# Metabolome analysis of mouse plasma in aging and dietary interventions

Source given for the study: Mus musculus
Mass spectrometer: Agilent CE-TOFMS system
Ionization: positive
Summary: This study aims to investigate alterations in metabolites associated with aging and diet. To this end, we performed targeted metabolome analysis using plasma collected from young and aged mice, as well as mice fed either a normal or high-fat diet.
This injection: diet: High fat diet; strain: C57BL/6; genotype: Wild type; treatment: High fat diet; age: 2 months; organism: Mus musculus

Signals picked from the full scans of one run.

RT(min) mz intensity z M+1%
1.11 66.160 1.3e4 - -
1.11 67.209 3.1e3 - -
1.12 66.606 4.6e3 - -
1.12 84.076 2.6e3 - -
1.14 66.926 3.5e3 - -
1.15 66.691 4.2e3 - -
1.15 93.050 3.8e3 - -
1.16 66.361 6.4e3 - -
1.16 67.026 3.3e3 - -
1.18 165.063 4.1e3 - -
1.18 297.239 2.9e3 - -
1.19 117.010 2.6e3 - -
1.23 66.559 4.9e3 - -
1.24 67.295 3.0e3 - -
1.25 66.160 1.3e4 - -
1.25 66.024 9.0e3 - -
1.25 66.305 6.6e3 - -
1.25 68.023 4.0e3 - -
1.25 97.211 2.7e3 - -
1.26 297.245 2.8e3 - -
1.29 151.089 4.2e3 - -
1.31 66.000 9.0e3 - -
1.31 425.213 6.8e3 - -
1.31 66.606 4.7e3 - -
1.32 67.205 3.0e3 - -
1.33 457.353 3.0e3 - -
1.39 66.253 7.6e3 - -
1.41 165.003 2.8e3 - -
1.46 165.063 3.6e3 - -
1.46 151.095 3.6e3 - -
1.48 93.050 3.4e3 - -
1.48 297.239 2.9e3 - -
1.49 377.323 3.0e3 - -
1.49 67.328 2.7e3 - -
1.54 68.023 3.7e3 - -
1.55 425.213 6.3e3 - -
1.55 66.559 4.9e3 - -
1.55 97.172 4.0e3 - -
1.55 162.990 3.5e3 - -
1.56 116.986 4.3e3 - -
